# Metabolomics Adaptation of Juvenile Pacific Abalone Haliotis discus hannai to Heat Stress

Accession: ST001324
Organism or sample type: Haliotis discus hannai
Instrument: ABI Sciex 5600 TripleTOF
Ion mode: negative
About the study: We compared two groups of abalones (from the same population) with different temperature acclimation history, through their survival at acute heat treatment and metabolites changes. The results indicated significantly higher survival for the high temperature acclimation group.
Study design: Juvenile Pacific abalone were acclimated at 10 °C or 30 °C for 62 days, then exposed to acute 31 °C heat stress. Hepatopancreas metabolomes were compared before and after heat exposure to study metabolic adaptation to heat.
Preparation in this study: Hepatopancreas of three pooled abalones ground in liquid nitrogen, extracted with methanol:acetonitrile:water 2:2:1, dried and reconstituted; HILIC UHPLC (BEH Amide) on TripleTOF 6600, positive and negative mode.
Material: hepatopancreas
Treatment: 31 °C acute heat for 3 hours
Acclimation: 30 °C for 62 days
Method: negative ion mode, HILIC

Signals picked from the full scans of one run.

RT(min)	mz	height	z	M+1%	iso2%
2.62	60.020	2.0e3	-	-	-
2.62	358.857	1.7e3	-	-	-
2.62	241.060	1.5e3	-	-	-
2.63	136.898	9.5e3	-	-	-
2.63	234.110	9.1e3	1	10	-
2.63	259.949	4.1e3	-	-	-
2.63	135.901	3.7e3	-	-	-
2.63	171.147	3.1e3	-	-	-
2.63	241.229	2.9e3	-	-	-
2.63	432.310	1.7e3	-	-	-
2.65	679.286	5.0e3	1	37	44
2.65	152.891	4.6e3	-	-	-
2.65	150.894	4.3e3	-	-	-
2.65	92.932	4.2e3	-	-	-
2.65	291.059	2.9e3	-	-	-
2.65	385.243	2.6e3	-	-	-
2.65	735.296	2.6e3	1	48	-
2.65	493.067	2.3e3	-	-	-
2.65	286.941	1.9e3	-	-	-
2.65	637.170	1.6e3	-	-	-
2.65	288.937	1.6e3	-	-	-
2.66	227.213	7.0e3	-	-	-
2.66	283.102	4.7e3	-	-	-
2.66	65.017	4.7e3	-	-	-
2.66	493.258	3.8e3	-	-	-
2.66	693.309	3.7e3	1	34	38
2.66	618.311	2.5e3	-	-	-
2.66	438.198	2.3e3	1	28	-
2.66	252.958	2.3e3	-	-	-
2.66	193.000	2.3e3	-	-	-
2.66	495.272	1.5e3	-	-	-
2.67	171.016	1.6e4	1	7	42
2.67	376.151	1.2e4	-	-	-
2.67	236.035	5.9e3	-	-	-
2.67	412.131	4.5e3	-	-	-
2.67	133.021	4.1e3	-	-	-
2.67	183.015	3.8e3	-	-	-
2.67	250.960	3.3e3	-	-	-
2.67	230.036	2.5e3	-	-	-
2.67	379.016	2.1e3	-	-	-
2.67	128.898	1.5e3	-	-	-
2.69	275.139	1.5e4	1	17	-
2.69	327.235	1.4e4	1	22	-
2.69	541.200	9.3e3	1	37	-
2.69	634.441	9.3e3	-	-	-
2.69	213.027	6.8e3	-	-	-
2.69	471.335	5.3e3	1	50	-
2.69	356.109	4.7e3	-	-	-
2.69	358.106	2.6e3	-	-	-
2.69	198.042	2.4e3	-	-	-
2.69	144.876	1.6e3	-	-	-
2.69	348.032	1.5e3	-	-	-
2.70	612.394	1.6e4	-	-	-
2.70	611.401	1.4e4	-	-	-
2.70	159.999	8.0e3	-	-	-
2.70	228.039	6.5e3	-	-	-
2.70	560.401	3.8e3	-	-	-
2.70	540.202	2.8e3	-	-	-
2.70	408.247	2.7e3	-	-	-
2.70	341.176	2.7e3	-	-	-
2.70	549.271	2.4e3	-	-	-
2.70	346.032	2.3e3	-	-	-
2.70	591.322	1.9e3	-	-	-
2.70	232.048	1.8e3	-	-	-
2.70	518.174	1.7e3	-	-	-
2.70	598.396	1.7e3	-	-	-
2.70	670.357	1.6e3	-	-	-
2.70	146.874	1.6e3	-	-	-
2.71	288.069	1.1e4	1	16	-
2.71	333.223	6.8e3	-	-	-
2.71	649.344	6.4e3	1	46	41
2.71	168.020	4.4e3	-	-	-
2.71	642.339	3.5e3	-	-	-
2.71	266.917	3.2e3	-	-	-
2.71	633.386	2.9e3	-	-	-
2.71	887.569	2.6e3	-	-	-
2.71	1040.696	2.6e3	1	48	-
2.71	161.997	2.5e3	-	-	-
2.71	192.061	1.6e3	-	-	-
2.72	455.204	1.6e4	-	-	-
2.72	534.384	1.1e4	1	26	-
2.72	270.088	1.1e4	1	13	35
2.72	361.196	5.5e3	-	-	-
2.72	457.199	4.9e3	-	-	-
2.72	620.312	4.5e3	-	-	-
2.72	250.141	4.4e3	-	-	-
2.72	293.192	4.1e3	-	-	-
2.72	666.323	3.8e3	-	-	-
2.72	294.155	3.6e3	-	-	-
2.72	644.337	3.2e3	-	-	-
2.72	215.025	2.7e3	-	-	-
2.72	263.148	2.2e3	-	-	-
2.72	373.074	2.0e3	-	-	-
2.73	556.368	1.4e4	-	-	-
2.73	329.130	1.1e4	-	-	-
2.73	154.033	2.9e3	-	-	-
2.73	621.230	2.7e3	-	-	-
2.73	229.060	2.6e3	-	-	-
2.73	456.202	2.2e3	-	-	-
2.73	697.345	2.1e3	-	-	-
2.73	401.102	1.9e3	-	-	-
2.73	348.119	1.8e3	-	-	-
2.73	865.468	1.5e3	-	-	-
2.73	215.139	1.5e3	-	-	-
2.74	1173.729	8.3e3	1	75	-
2.74	662.313	6.4e3	1	37	-
2.74	211.017	4.0e3	-	-	-
2.74	626.379	3.8e3	-	-	-
2.74	268.915	2.1e3	-	-	-
2.74	678.285	2.1e3	-	-	-
2.74	497.258	1.8e3	-	-	-
2.74	297.058	1.8e3	-	-	-
2.75	369.246	1.3e4	1	19	-
2.75	444.158	1.0e4	-	-	-
2.75	220.094	8.2e3	-	-	-
2.75	499.294	8.2e3	1	27	-
2.75	359.128	4.8e3	-	-	-
2.75	214.156	4.1e3	-	-	-
2.75	1125.720	4.0e3	1	50	-
2.75	1151.726	3.7e3	1	50	-
2.75	681.355	3.0e3	-	-	-
2.75	639.297	2.5e3	-	-	-
2.75	694.374	2.4e3	-	-	-
2.75	735.292	2.2e3	-	-	-
2.75	207.025	2.0e3	-	-	-
2.75	466.221	1.9e3	-	-	-
2.75	254.054	1.8e3	-	-	-
2.75	398.123	1.7e3	-	-	-
2.75	491.177	1.6e3	-	-	-
2.76	371.142	1.4e4	-	-	-
2.76	592.332	9.8e3	-	-	-
2.76	122.042	9.4e3	-	-	-
2.76	236.035	9.1e3	-	-	-
2.76	495.082	8.3e3	1	36	-
2.76	490.331	7.5e3	-	-	-
2.76	1145.693	7.0e3	-	-	-
2.76	570.361	4.2e3	1	49	-
2.76	540.342	3.5e3	-	-	-
2.76	637.293	3.4e3	-	-	-
2.76	703.302	2.8e3	1	41	-
2.76	348.223	2.5e3	-	-	-
2.76	466.229	2.2e3	-	-	-
2.76	794.527	2.1e3	-	-	-
2.76	705.325	2.0e3	-	-	-
2.76	245.025	2.0e3	-	-	-
2.76	654.265	2.0e3	-	-	-
2.76	563.253	1.8e3	-	-	-
2.78	190.060	1.3e4	-	-	-
2.78	327.243	9.7e3	-	-	-
2.78	583.352	9.1e3	-	-	-
2.78	666.340	7.3e3	1	31	-
2.78	216.045	6.4e3	-	-	-
2.78	373.135	4.4e3	-	-	-
2.78	419.227	4.4e3	1	27	-
2.78	311.184	4.2e3	-	-	-
2.78	293.069	2.8e3	-	-	-
2.78	1177.626	2.5e3	-	-	-
2.78	391.228	2.5e3	-	-	-
2.78	185.011	2.5e3	-	-	-
2.78	721.317	1.9e3	-	-	-
2.78	625.307	1.8e3	-	-	-
2.78	129.025	1.6e3	-	-	-
2.78	248.126	1.5e3	-	-	-
2.78	477.326	1.5e3	-	-	-
2.79	353.250	1.2e4	1	36	-
2.79	634.281	1.2e4	1	32	-
2.79	292.157	1.1e4	-	-	-
2.79	284.103	1.1e4	-	-	-
2.79	367.231	9.9e3	1	24	-
2.79	617.306	9.0e3	1	38	-
2.79	194.059	7.0e3	-	-	-
2.79	757.287	7.0e3	1	76	64
2.79	261.150	6.1e3	1	16	-
2.79	384.117	6.0e3	1	18	34
2.79	365.214	5.1e3	-	-	-
2.79	615.294	5.1e3	-	-	-
2.79	739.290	4.6e3	1	69	107
2.79	474.277	4.2e3	-	-	-
2.79	222.055	3.9e3	-	-	-
2.79	1001.726	3.9e3	1	47	55
2.79	306.174	3.7e3	-	-	-
2.79	574.527	3.4e3	-	-	-
2.79	644.355	3.4e3	-	-	-
2.79	755.274	2.9e3	1	43	-
2.79	244.033	2.9e3	-	-	-
2.79	472.353	2.8e3	-	-	-
2.79	646.368	2.7e3	-	-	-
2.79	634.441	2.7e3	-	-	-
2.79	1079.721	2.6e3	-	-	-
2.79	743.300	2.6e3	-	-	-
2.79	295.050	2.6e3	-	-	-
2.79	301.233	2.5e3	-	-	-
2.79	652.250	2.4e3	-	-	-
2.79	390.235	2.4e3	-	-	-
2.79	505.195	2.0e3	-	-	-
2.79	265.148	1.9e3	-	-	-
2.79	657.570	1.8e3	-	-	-
2.79	377.179	1.7e3	-	-	-
2.79	387.083	1.6e3	-	-	-
2.79	813.283	1.6e3	-	-	-
2.80	1095.682	6.4e3	1	63	-
2.80	414.092	5.2e3	-	-	-
2.80	389.230	4.5e3	-	-	-
2.80	351.235	3.6e3	-	-	-
2.80	403.120	2.9e3	-	-	-
2.80	565.275	1.9e3	-	-	-
2.80	250.155	1.5e3	-	-	-
2.81	629.536	1.3e4	1	35	-
2.81	610.398	1.3e4	1	29	28
2.81	364.242	7.9e3	-	-	-
2.81	1071.681	4.2e3	1	56	-
2.81	1076.702	3.8e3	-	-	-
2.81	564.312	3.7e3	-	-	-
2.81	750.410	2.9e3	1	74	-
2.81	643.549	2.4e3	-	-	-
2.81	374.194	2.3e3	-	-	-
2.81	308.172	1.9e3	-	-	-
2.81	430.169	1.9e3	-	-	-
2.81	793.261	1.9e3	-	-	-
2.81	737.273	1.6e3	-	-	-
2.81	431.171	1.5e3	-	-	-
2.81	275.946	1.4e3	-	-	-
2.82	480.334	1.3e4	-	-	-
2.82	316.182	5.5e3	-	-	-
2.82	373.073	2.0e3	-	-	-
2.83	608.365	1.2e4	-	-	-
2.83	630.409	3.9e3	-	-	-
2.83	225.035	1.7e3	-	-	-
2.83	642.334	1.5e3	-	-	-
2.84	281.104	1.1e4	-	-	-
2.84	283.102	4.2e3	-	-	-
2.84	456.229	3.2e3	1	32	-
2.84	175.027	3.1e3	-	-	-
2.84	1047.676	2.9e3	1	70	-
2.84	535.388	1.8e3	-	-	-
2.85	628.394	1.5e4	1	37	-
2.85	524.304	1.0e4	-	-	-
2.85	486.323	5.1e3	-	-	-
2.85	429.316	5.1e3	-	-	-
2.85	1018.655	4.9e3	-	-	-
2.85	1023.594	4.8e3	1	62	-
2.85	300.055	3.8e3	-	-	-
2.85	995.659	2.0e3	-	-	-
2.85	679.296	1.7e3	-	-	-
2.86	462.323	1.6e4	1	32	-
2.86	1043.664	1.6e4	1	63	-
2.86	993.647	5.9e3	-	-	-
2.86	303.249	5.7e3	-	-	-
2.86	590.332	5.2e3	-	-	-
2.86	702.348	5.0e3	-	-	-
2.86	299.052	4.0e3	-	-	-
2.86	314.116	3.9e3	-	-	-
2.86	1121.700	3.7e3	1	63	-
2.86	654.300	2.3e3	-	-	-
2.86	371.122	2.0e3	-	-	-
2.86	739.279	1.7e3	-	-	-
2.86	282.102	1.5e3	-	-	-
2.88	355.146	1.3e4	-	-	-
2.88	570.363	1.2e4	1	28	39
2.88	98.029	1.1e4	-	-	-
2.88	973.574	4.5e3	1	50	-
2.88	514.295	4.4e3	-	-	-
2.88	357.142	4.3e3	-	-	-
2.88	260.127	3.4e3	-	-	-
2.88	432.177	3.2e3	-	-	-
2.88	614.305	3.2e3	-	-	-
2.88	512.302	3.1e3	-	-	-
2.88	592.331	3.1e3	-	-	-
2.88	1120.679	2.9e3	-	-	-
2.88	388.209	2.5e3	-	-	-
2.88	403.206	2.5e3	-	-	-
2.88	341.211	2.5e3	-	-	-
2.88	258.067	2.1e3	-	-	-
2.88	381.208	2.0e3	-	-	-
2.88	400.118	1.8e3	-	-	-
2.88	460.181	1.7e3	-	-	-
2.88	773.434	1.6e3	-	-	-
2.89	155.064	1.2e4	-	-	-
2.89	406.251	7.9e3	-	-	-
2.89	301.232	6.1e3	-	-	-
2.89	519.210	5.9e3	1	26	37
2.89	471.199	5.5e3	-	-	-
2.89	634.276	3.7e3	-	-	-
2.89	147.037	2.8e3	-	-	-
2.89	149.041	2.7e3	-	-	-
2.89	475.331	2.5e3	-	-	-
2.89	378.225	2.5e3	-	-	-
2.89	496.741	2.2e3	-	-	-
2.89	473.194	2.1e3	-	-	-
2.89	353.253	1.8e3	-	-	-
2.89	737.403	1.7e3	-	-	-
2.89	619.309	1.5e3	-	-	-
2.90	97.008	1.6e4	-	-	-
2.90	1023.675	9.8e3	1	57	-
2.90	491.314	9.5e3	-	-	-
2.90	966.624	8.3e3	-	-	-
2.90	193.023	8.0e3	-	-	-
2.90	140.015	7.8e3	-	-	-
2.90	1097.691	7.1e3	1	65	74
2.90	194.077	7.0e3	-	-	-
2.90	971.555	4.3e3	1	77	-
2.90	1077.721	4.1e3	-	-	-
2.90	1045.652	4.0e3	-	-	-
2.90	493.064	3.1e3	-	-	-
2.90	397.123	2.4e3	-	-	-
2.90	340.069	2.1e3	-	-	-
2.90	276.051	1.7e3	-	-	-
2.90	281.263	1.5e3	-	-	-
2.91	546.343	9.7e3	-	-	-
2.91	507.351	8.6e3	-	-	-
2.91	969.621	6.4e3	-	-	-
2.91	365.212	3.5e3	-	-	-
2.91	204.098	3.5e3	-	-	-
2.91	217.014	2.8e3	-	-	-
2.91	616.309	2.5e3	-	-	-
2.91	695.295	2.2e3	-	-	-
2.91	1016.742	1.9e3	-	-	-
2.92	997.661	8.0e3	-	-	-
2.92	542.330	7.7e3	1	28	-
2.92	1051.695	5.2e3	-	-	-
2.93	324.040	1.2e4	-	-	-
2.93	222.054	9.6e3	-	-	-
2.93	588.292	7.9e3	1	32	91
2.93	635.324	6.2e3	1	44	-
2.93	399.118	3.6e3	-	-	-
2.93	291.081	3.2e3	-	-	-
2.93	615.292	2.3e3	-	-	-
2.93	240.077	2.2e3	-	-	-
2.93	606.266	2.0e3	-	-	-
2.93	297.101	1.6e3	-	-	-
2.93	307.057	1.6e3	-	-	-
2.93	565.277	1.5e3	-	-	-
2.94	883.580	1.4e4	1	65	-
2.94	885.599	1.2e4	-	-	-
2.94	266.047	1.1e4	-	-	-
2.94	1047.671	1.1e4	1	36	-
2.94	144.052	1.0e4	-	-	-
2.94	434.195	1.0e4	-	-	-
2.94	525.305	8.9e3	-	-	-
2.94	270.088	8.8e3	-	-	-
2.94	319.112	8.0e3	-	-	-
2.94	261.142	6.4e3	-	-	-
2.94	291.078	6.1e3	-	-	-
2.94	919.523	6.0e3	1	43	-
2.94	544.180	5.4e3	-	-	-
2.94	757.287	4.2e3	-	-	-
2.94	1046.656	3.5e3	-	-	-
2.94	642.236	3.3e3	-	-	-
2.94	385.242	3.1e3	1	28	-
2.94	383.226	2.5e3	-	-	-
2.94	343.229	2.1e3	-	-	-
2.94	285.149	1.9e3	-	-	-
2.94	874.513	1.5e3	-	-	-
2.95	338.158	1.1e4	-	-	-
2.95	450.286	1.0e4	1	40	-
2.95	208.039	7.6e3	-	-	-
2.95	491.049	6.4e3	-	-	-
2.95	881.567	6.4e3	-	-	-
2.95	198.964	5.2e3	-	-	-
2.95	575.348	3.9e3	-	-	-
2.95	229.060	3.7e3	-	-	-
2.95	272.085	3.2e3	-	-	-
2.95	495.081	2.0e3	-	-	-
2.95	316.094	2.0e3	-	-	-
2.95	1011.666	1.6e3	-	-	-
2.95	410.006	1.6e3	-	-	-
2.95	496.150	1.5e3	-	-	-
2.96	466.317	1.6e4	1	26	-
2.96	119.042	4.5e3	-	-	-
2.96	144.876	3.6e3	-	-	-
2.96	146.874	3.5e3	-	-	-
2.96	130.895	2.6e3	-	-	-
2.96	258.933	2.2e3	-	-	-
2.96	456.229	1.8e3	-	-	-
2.97	254.083	1.2e4	-	-	-
2.97	540.356	7.5e3	-	-	-
2.97	135.051	3.7e3	-	-	-
2.97	387.082	3.1e3	-	-	-
2.97	128.897	2.1e3	-	-	-
2.97	205.037	2.0e3	-	-	-
2.98	124.013	1.1e4	-	-	-
2.98	80.968	4.3e3	-	-	-
2.98	633.358	2.0e3	-	-	-
2.98	236.035	2.0e3	-	-	-
2.98	81.956	1.5e3	-	-	-
3.00	522.287	8.3e3	-	-	-
3.00	604.368	4.4e3	-	-	-
3.00	328.246	3.3e3	-	-	-
3.00	250.157	3.0e3	-	-	-
3.00	395.082	2.9e3	-	-	-
3.00	263.148	2.3e3	-	-	-
3.00	372.233	2.0e3	-	-	-
3.00	257.152	1.7e3	-	-	-
3.00	225.937	1.7e3	-	-	-
3.01	327.245	1.5e4	1	20	-
3.01	945.649	1.2e4	-	-	-
3.01	234.110	9.3e3	-	-	-
3.01	394.165	5.9e3	-	-	-
3.01	424.267	5.6e3	1	22	-
3.01	224.078	4.6e3	-	-	-
